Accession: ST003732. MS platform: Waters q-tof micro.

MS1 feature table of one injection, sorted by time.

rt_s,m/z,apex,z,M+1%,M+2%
418,820.652,2.4e3,-,-,-
418,816.705,2.0e3,-,-,-
418,793.632,3.7e3,1,57,19
418,871.747,1.9e3,-,-,-
419,809.607,5.4e3,1,57,29
419,704.585,1.6e3,-,-,-
419,725.654,1.4e3,-,-,-
419,950.757,3.9e3,1,58,-
419,1080.841,2.4e3,1,77,-
419,829.698,1.6e3,-,-,-
419,848.732,1.9e3,-,-,-
420,760.601,2.1e3,-,-,-
420,1000.774,1.4e3,-,-,-
420,896.710,6.5e3,1,61,-
420,367.335,1.6e3,-,-,-
420,938.698,1.5e3,-,-,-
421,922.726,6.0e3,1,60,20
421,1026.786,2.7e3,1,59,-
421,912.695,1.4e3,1,68,-
421,1052.802,2.3e3,-,-,-
421,708.510,2.3e3,-,-,-
421,1007.810,1.6e3,-,-,-
422,734.574,2.5e3,-,-,-
422,1053.806,1.7e3,-,-,-
423,885.668,1.3e3,-,-,-
423,637.674,1.3e3,-,-,-
423,848.692,3.8e3,1,65,-
423,906.849,4.4e3,1,63,27
423,792.705,6.3e3,1,53,-
423,741.672,2.4e3,-,-,-
423,932.862,1.3e3,1,69,-
424,779.687,8.8e3,1,58,-
424,734.580,3.1e3,-,-,-
424,636.663,2.2e3,-,-,-
424,886.690,1.4e3,-,-,-
424,887.659,1.3e3,-,-,-
424,770.636,7.6e3,1,29,-
424,805.704,6.2e3,1,61,12
424,465.393,1.7e3,-,-,-
424,717.601,5.5e3,1,45,-
424,578.588,3.7e3,-,-,-
424,753.672,2.1e3,1,55,-
424,600.567,1.5e3,-,-,-
424,439.383,1.4e3,-,-,-
424,791.693,4.7e3,-,-,-
424,794.713,1.6e3,-,-,-
424,963.690,1.5e3,1,69,34
424,880.719,1.4e3,-,-,-
424,733.575,7.1e3,-,-,-
424,812.623,2.5e3,-,-,-
424,942.757,1.7e3,-,-,-
424,818.716,1.3e3,-,-,-
425,1056.838,9.7e3,1,64,23
425,790.692,6.1e3,-,-,-
425,795.647,3.7e3,-,-,-
425,666.674,1.9e3,-,-,-
425,790.561,1.3e3,-,-,-
426,967.819,3.8e3,1,63,-
426,811.624,4.5e3,-,-,-
426,721.506,3.1e3,-,-,-
426,901.642,1.8e3,-,-,-
426,158.965,1.3e3,-,-,-
426,891.736,3.9e3,-,-,-
426,859.694,1.9e3,-,-,-
426,942.810,1.7e3,-,-,-
427,881.721,1.9e3,-,-,-
427,831.717,1.7e3,-,-,-
427,878.734,7.7e3,1,61,-
427,914.757,5.0e3,1,66,-
427,892.740,4.2e3,1,55,28
427,877.718,3.5e3,-,-,-
427,167.071,2.6e3,-,-,-
427,833.683,8.4e3,1,67,-
427,940.774,4.8e3,-,-,-
427,966.784,1.7e3,-,-,-
427,941.778,5.3e3,-,-,-
427,858.687,2.7e3,-,-,-
427,968.767,1.7e3,-,-,-
428,716.622,1.6e3,-,-,-
428,967.800,2.0e3,-,-,-
428,952.780,1.9e3,1,61,-
428,1028.804,4.1e3,1,68,-
428,736.730,2.2e3,1,60,-
428,816.702,2.2e3,-,-,-
428,837.638,1.9e3,-,-,-
428,660.666,6.0e3,1,51,-
428,1082.849,1.5e3,1,66,-
428,678.677,3.7e3,-,-,-
428,716.630,2.4e3,1,69,-
428,821.651,1.6e3,-,-,-
429,700.657,5.8e3,1,54,17
429,701.657,2.7e3,-,-,-
429,913.670,2.2e3,1,57,-
429,992.804,2.4e3,1,56,-
429,866.733,2.4e3,-,-,-
429,811.621,3.1e3,-,-,-
429,796.645,1.9e3,-,-,-
429,1018.822,1.8e3,1,61,-
429,818.701,1.7e3,-,-,-
429,679.684,1.4e3,-,-,-
